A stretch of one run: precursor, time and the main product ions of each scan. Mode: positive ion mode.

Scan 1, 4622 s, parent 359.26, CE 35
STRONG [over 40%]: 341.27
MEDIUM [10 to 40%]: 251.16,265.36
WEAK [up to 10%]: 135.06,186.96,247.23,273.43,310.15,315.24,323.30,324.28,328.42,342.17

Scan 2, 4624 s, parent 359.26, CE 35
STRONG [over 40%]: 341.39
MEDIUM [10 to 40%]: 251.26,265.20,340.75
WEAK [up to 10%]: 121.03,247.29,272.84,310.31,323.24,338.61,339.34

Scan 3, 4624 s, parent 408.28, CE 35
STRONG [over 40%]: 390.35
MEDIUM [10 to 40%]: 201.15,203.38,222.92,239.14,271.08,279.44,354.97,373.12,376.72
WEAK [up to 10%]: 181.12,283.31,287.34,341.49,350.24,391.19

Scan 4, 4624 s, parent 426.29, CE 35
STRONG [over 40%]: 408.08
MEDIUM [10 to 40%]: 133.04,169.11,221.18,239.25,247.11,288.58,349.45,356.87,390.52,394.98,409.34
WEAK [up to 10%]: 149.06,151.12,177.22,190.23,216.57,281.19,330.05,339.61,366.40,384.88

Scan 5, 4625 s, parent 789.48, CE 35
STRONG [over 40%]: 269.19,771.28,772.27
MEDIUM [10 to 40%]: 295.91,296.53,402.23,578.46,667.38,742.76

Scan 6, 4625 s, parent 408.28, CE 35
STRONG [over 40%]: 390.56
MEDIUM [10 to 40%]: 121.13,211.06,255.35,265.48,341.48,348.03,355.27,372.88,389.91,391.26
WEAK [up to 10%]: 190.33,236.21,261.16,279.21,300.99,323.55,340.51,356.41

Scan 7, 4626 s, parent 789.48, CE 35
STRONG [over 40%]: 771.24,772.43
WEAK [up to 10%]: 269.21,309.12,312.98,314.24,323.40,325.38,365.33,407.40,441.33,446.26,488.55,490.54,572.28,577.90,579.18,639.12,667.33,683.20,727.82,742.79

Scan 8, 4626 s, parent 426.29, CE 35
STRONG [over 40%]: 239.20,281.63,408.07
MEDIUM [10 to 40%]: 158.86,178.99,391.32,409.16
WEAK [up to 10%]: 330.50,332.38

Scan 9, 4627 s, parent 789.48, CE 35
STRONG [over 40%]: 771.36,772.45
MEDIUM [10 to 40%]: 269.29,728.32
WEAK [up to 10%]: 254.85,265.15,270.12,312.98,353.17,367.20,419.36,435.56,485.23,489.28,507.24,578.24,650.50,668.46,683.26,684.31,753.42,770.00

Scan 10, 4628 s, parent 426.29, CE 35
STRONG [over 40%]: 408.29
MEDIUM [10 to 40%]: 280.71,314.34,385.07,394.52,407.51,409.18,416.73
WEAK [up to 10%]: 165.18,271.13,305.31,339.46,343.18,345.24,351.32,357.14,372.18,395.40,396.98,397.73,398.36,412.62

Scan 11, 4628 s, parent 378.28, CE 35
STRONG [over 40%]: 115.26,343.29,360.26,361.19
MEDIUM [10 to 40%]: 147.15,152.64,165.22,171.12,180.99,185.21,191.16,193.39,194.00,199.44,216.78,223.14,226.82,239.17,256.21,329.31,336.91,342.12

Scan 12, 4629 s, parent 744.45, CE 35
STRONG [over 40%]: 727.29
MEDIUM [10 to 40%]: 353.03,397.05,726.43
WEAK [up to 10%]: 297.32,311.04,340.57,351.38,398.90,447.00,532.21,533.38,549.15,602.09,689.27,729.38

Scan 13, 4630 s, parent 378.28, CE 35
STRONG [over 40%]: 342.78,360.28,361.31
MEDIUM [10 to 40%]: 120.90,133.15,135.03,136.97,138.16,147.16,157.37,175.00,209.51,235.32,239.10,260.06,277.02,347.15
WEAK [up to 10%]: 144.99,181.24,203.27,217.31,268.13

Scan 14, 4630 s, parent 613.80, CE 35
STRONG [over 40%]: 369.20,467.55
MEDIUM [10 to 40%]: 246.13,508.63,565.50

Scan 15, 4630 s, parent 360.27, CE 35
STRONG [over 40%]: 342.29,343.05
MEDIUM [10 to 40%]: 175.18,179.14,193.15,196.98,207.05,211.19,215.15,251.30,252.20,256.92,275.21,311.18,324.78,329.07,339.42
WEAK [up to 10%]: 165.26,233.08,266.28,304.48,307.12

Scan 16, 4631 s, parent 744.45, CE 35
STRONG [over 40%]: 219.12,727.15
MEDIUM [10 to 40%]: 269.18,277.30,443.56,488.88
WEAK [up to 10%]: 202.60,683.21

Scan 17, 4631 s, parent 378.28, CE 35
STRONG [over 40%]: 194.22,290.99,360.17,361.08
MEDIUM [10 to 40%]: 113.03,133.00,135.22,156.65,165.06,169.22,170.97,191.21,193.30,291.65,307.58,325.41,332.42,342.36,343.22,358.37
WEAK [up to 10%]: 114.80,237.22

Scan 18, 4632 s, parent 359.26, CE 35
STRONG [over 40%]: 142.99,165.26,193.12,235.15,239.03,311.09,325.25,341.61
MEDIUM [10 to 40%]: 150.46,151.14,155.12,159.00,175.41,187.56,219.78,229.23,241.10,255.41,265.10,282.91,324.49,342.64

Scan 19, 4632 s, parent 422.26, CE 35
STRONG [over 40%]: 373.03,404.20
MEDIUM [10 to 40%]: 149.23,221.16,265.30,283.24,321.39,337.36,355.06,357.24,387.05,390.73,391.49,402.05,413.54
WEAK [up to 10%]: 163.08,173.47,215.12,223.28,225.26,249.11,377.14

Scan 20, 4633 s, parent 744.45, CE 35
STRONG [over 40%]: 727.33
WEAK [up to 10%]: 223.28,238.77,269.35,293.31,366.96,466.91

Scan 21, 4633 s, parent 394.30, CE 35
STRONG [over 40%]: 209.09,344.54,376.46,377.39,394.10
MEDIUM [10 to 40%]: 121.01,144.96,173.25,349.06,358.95

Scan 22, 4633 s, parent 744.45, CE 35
STRONG [over 40%]: 728.20
MEDIUM [10 to 40%]: 446.15
WEAK [up to 10%]: 214.93,250.43,268.03,270.28,299.86,313.17,357.32,386.59,503.32,534.49,624.21,699.06

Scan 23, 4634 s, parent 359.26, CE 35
STRONG [over 40%]: 342.21,345.89
MEDIUM [10 to 40%]: 136.07,155.20,176.88,198.83,205.29,215.09,251.30,252.76,257.28,275.26,293.25,307.17,310.95,343.30
WEAK [up to 10%]: 117.12,138.80,161.05,193.02,248.05,289.23

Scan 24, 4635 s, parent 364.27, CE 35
STRONG [over 40%]: 346.10
MEDIUM [10 to 40%]: 127.08,135.00,141.15,151.04,161.05,248.20,259.36,277.08,328.83,344.93,347.00
WEAK [up to 10%]: 108.82,132.92,164.90,177.26,181.21,192.07,250.24,273.15,315.02,331.39

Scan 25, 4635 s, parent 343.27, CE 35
STRONG [over 40%]: 325.29
WEAK [up to 10%]: 307.69

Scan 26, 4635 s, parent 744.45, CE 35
STRONG [over 40%]: 728.26
MEDIUM [10 to 40%]: 566.44,727.51
WEAK [up to 10%]: 270.22,279.11,312.98,337.35,344.39,353.42,402.90,404.29,419.02,447.35,621.35,624.10,639.71,708.96

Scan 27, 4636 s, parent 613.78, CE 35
STRONG [over 40%]: 451.71,524.00,595.25,596.44
MEDIUM [10 to 40%]: 362.60,374.36,415.24,440.51,482.92
WEAK [up to 10%]: 281.31,310.26,369.01,467.55,568.22

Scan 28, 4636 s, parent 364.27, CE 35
STRONG [over 40%]: 346.19
MEDIUM [10 to 40%]: 109.16,114.98,131.07,177.16,200.79,256.85,284.64,322.26,328.71
WEAK [up to 10%]: 125.14,126.94,135.03,162.89,179.20,180.55,227.24,295.10,299.19,334.23,344.56,347.15

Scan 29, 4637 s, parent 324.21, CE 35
STRONG [over 40%]: 268.16
WEAK [up to 10%]: 212.11

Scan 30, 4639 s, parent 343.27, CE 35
STRONG [over 40%]: 325.26
WEAK [up to 10%]: 294.34,307.25

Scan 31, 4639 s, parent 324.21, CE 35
STRONG [over 40%]: 268.25
WEAK [up to 10%]: 212.12

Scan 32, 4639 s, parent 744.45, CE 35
STRONG [over 40%]: 727.24,728.41
MEDIUM [10 to 40%]: 265.99
WEAK [up to 10%]: 264.43,265.38,269.12,270.35,277.41,296.86,313.21,351.37,385.39,448.42,530.64,535.97,552.51,684.50,690.51,695.35,702.01,714.37,723.13

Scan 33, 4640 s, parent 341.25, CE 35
STRONG [over 40%]: 323.24
WEAK [up to 10%]: 121.02,135.14,147.07,172.83,247.26

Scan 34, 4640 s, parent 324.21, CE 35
STRONG [over 40%]: 268.22

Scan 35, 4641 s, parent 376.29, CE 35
STRONG [over 40%]: 341.07,358.02,358.86
MEDIUM [10 to 40%]: 196.07,268.42,283.20,309.11,311.08,312.44,313.26,327.05,341.72
WEAK [up to 10%]: 131.29,136.94,141.86,180.72,200.96,249.00,291.32,318.14,322.82,355.83

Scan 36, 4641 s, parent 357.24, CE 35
STRONG [over 40%]: 339.30
WEAK [up to 10%]: 206.84,209.14,213.31,245.18,246.07,263.36,314.62,321.17,340.44,348.32

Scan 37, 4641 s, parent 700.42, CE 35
STRONG [over 40%]: 683.43
MEDIUM [10 to 40%]: 352.97
WEAK [up to 10%]: 269.55,271.38,357.31,371.08,391.35,418.05,494.36,517.56,533.23,551.46,571.92,594.99,599.49,638.95,640.05,665.39,669.32,678.41,682.24,700.57

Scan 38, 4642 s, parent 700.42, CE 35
STRONG [over 40%]: 683.31
WEAK [up to 10%]: 235.36,309.01,313.38,471.62,533.23,579.40,595.05,596.37,649.94,656.59

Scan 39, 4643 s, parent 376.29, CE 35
STRONG [over 40%]: 341.29,358.29,359.12
MEDIUM [10 to 40%]: 151.09,326.98,340.38,345.10
WEAK [up to 10%]: 129.23,175.04,184.95,201.23,255.31,261.13,265.15,273.26,278.96,291.17,305.15,324.53,325.24,349.57,367.49

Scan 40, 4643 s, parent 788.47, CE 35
STRONG [over 40%]: 771.20
WEAK [up to 10%]: 309.17,313.15,339.63,353.09,377.57,383.13,621.36,767.01,771.86

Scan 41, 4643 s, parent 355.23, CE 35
STRONG [over 40%]: 313.95,337.24
MEDIUM [10 to 40%]: 325.39
WEAK [up to 10%]: 131.07,173.01,184.89,225.27,319.33,327.10,331.63

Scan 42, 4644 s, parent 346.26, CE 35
STRONG [over 40%]: 275.24,293.28,328.28,329.11
MEDIUM [10 to 40%]: 123.08,155.19,165.14,175.14,190.83,193.13,206.98,221.30,229.07,239.01,251.29,253.09,283.30,297.33,301.27,310.46,311.12,327.22

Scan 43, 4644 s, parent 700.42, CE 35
STRONG [over 40%]: 682.82,683.44
MEDIUM [10 to 40%]: 251.09
WEAK [up to 10%]: 236.49,429.22,445.19,489.34,513.61,579.64,595.25

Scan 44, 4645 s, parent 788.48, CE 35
STRONG [over 40%]: 771.41
MEDIUM [10 to 40%]: 419.32,535.66,770.17
WEAK [up to 10%]: 262.62,299.16,309.21,323.20,355.37,467.41,491.65,551.28,666.88

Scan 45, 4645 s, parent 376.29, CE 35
STRONG [over 40%]: 309.03,358.91
MEDIUM [10 to 40%]: 120.75,225.34,267.28,316.26,335.29,341.40,350.11,358.12,361.32
WEAK [up to 10%]: 105.22,279.29,299.29,345.07,357.39

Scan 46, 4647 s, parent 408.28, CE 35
STRONG [over 40%]: 323.25,390.25
MEDIUM [10 to 40%]: 137.17,197.66,283.30,305.20,337.41,341.08,355.35,370.11,372.60,373.34,391.29
WEAK [up to 10%]: 212.84,219.23,223.35,241.32,245.31,341.70,348.14,359.54,363.82

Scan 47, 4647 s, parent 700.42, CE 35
STRONG [over 40%]: 683.26,684.35
WEAK [up to 10%]: 235.11,265.42,297.29,313.10,447.23,489.15,578.20,579.70,595.27,639.35,655.10,659.47,665.12,691.90

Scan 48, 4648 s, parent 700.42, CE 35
STRONG [over 40%]: 683.25,684.37
WEAK [up to 10%]: 265.07,269.15,288.89,297.23,306.28,309.40,313.18,352.97,357.23,397.25,401.14,445.03,489.11,533.29,550.95,639.37,640.12,687.66

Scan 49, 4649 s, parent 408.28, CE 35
STRONG [over 40%]: 390.44
MEDIUM [10 to 40%]: 136.92,227.12,253.41,279.31,284.56,323.41,327.17,337.35,355.49,358.82,367.87,391.35
WEAK [up to 10%]: 155.11,213.38,264.41,265.38,299.49,341.34,363.48,372.98,385.97

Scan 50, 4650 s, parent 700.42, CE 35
STRONG [over 40%]: 683.33,684.29
MEDIUM [10 to 40%]: 313.02
WEAK [up to 10%]: 220.99,269.27,279.18,308.99,359.11,411.48,471.40,595.32,599.20,616.71,665.04,666.03

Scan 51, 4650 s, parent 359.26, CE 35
STRONG [over 40%]: 341.36
MEDIUM [10 to 40%]: 251.29,265.23,323.48,340.73
WEAK [up to 10%]: 151.16,233.33,253.21,299.35

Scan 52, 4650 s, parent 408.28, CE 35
STRONG [over 40%]: 390.47
MEDIUM [10 to 40%]: 279.29,319.97,323.21,367.35,372.34,373.15
WEAK [up to 10%]: 123.05,165.13,236.28,242.93,282.39,299.33,334.22,337.42,341.38,351.42,391.50,392.61

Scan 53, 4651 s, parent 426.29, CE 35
STRONG [over 40%]: 408.35
MEDIUM [10 to 40%]: 181.56,325.54,336.02,341.46,377.27,384.17,391.16,409.25
WEAK [up to 10%]: 156.79,227.38,274.94,298.26,349.50,355.82,366.28,370.40,380.37,381.44,385.01,394.12,407.26

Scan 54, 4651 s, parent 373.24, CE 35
STRONG [over 40%]: 355.27
MEDIUM [10 to 40%]: 183.12,265.30,273.31,279.35,356.54
WEAK [up to 10%]: 143.01,151.16,164.85,197.26,211.16,229.38,243.22,270.35,281.22,285.12,293.04,297.19,324.63,337.23,350.98,357.16

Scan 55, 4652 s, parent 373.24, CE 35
STRONG [over 40%]: 279.47,355.39
MEDIUM [10 to 40%]: 149.07,156.92,173.15,180.78,229.24,252.34,259.31,281.41,299.35,313.40,329.35,337.53,339.30
WEAK [up to 10%]: 197.07,227.25,265.37,271.17,297.99,311.25,321.23

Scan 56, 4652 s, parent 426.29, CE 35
STRONG [over 40%]: 408.32
MEDIUM [10 to 40%]: 132.98,244.88,272.92,381.55,409.37
WEAK [up to 10%]: 128.01,139.27,145.14,148.79,149.97,163.23,263.28,339.16,348.27,373.41,385.87,394.43,403.20,407.20,411.16,426.37

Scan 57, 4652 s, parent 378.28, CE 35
STRONG [over 40%]: 144.67,169.97,290.27,302.32,360.23
MEDIUM [10 to 40%]: 154.95,186.91,220.87,236.12,306.10,360.85

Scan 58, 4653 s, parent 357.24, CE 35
STRONG [over 40%]: 339.39
MEDIUM [10 to 40%]: 263.24,338.77
WEAK [up to 10%]: 134.84,221.22,245.21,290.20,308.30,321.36,348.84

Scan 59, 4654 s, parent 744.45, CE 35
STRONG [over 40%]: 727.25
WEAK [up to 10%]: 277.21,279.16,383.22,387.18,403.21,439.34,491.28,535.25,595.42,626.84,683.60

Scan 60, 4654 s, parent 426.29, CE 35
STRONG [over 40%]: 408.20
MEDIUM [10 to 40%]: 301.04,323.02,337.45,338.99,391.23,409.03
WEAK [up to 10%]: 333.17

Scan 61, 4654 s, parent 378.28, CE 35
STRONG [over 40%]: 288.88,310.96,342.72,360.20,361.05,369.15
MEDIUM [10 to 40%]: 115.18,154.44,165.19,189.13,193.48,216.30,217.14,219.12,241.06,289.66,295.13,306.10,326.74,341.89,369.81
WEAK [up to 10%]: 145.07

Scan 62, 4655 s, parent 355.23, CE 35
STRONG [over 40%]: 337.18
MEDIUM [10 to 40%]: 313.78
WEAK [up to 10%]: 207.28,254.83,261.20,331.48

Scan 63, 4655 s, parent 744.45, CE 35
STRONG [over 40%]: 727.25
MEDIUM [10 to 40%]: 400.75,447.19,683.49,716.91
WEAK [up to 10%]: 254.60,288.30,313.10,355.35,396.88,639.08

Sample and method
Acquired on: LTQ-FT (Thermo Fisher Scientific)
Run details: a blank or control run
Title: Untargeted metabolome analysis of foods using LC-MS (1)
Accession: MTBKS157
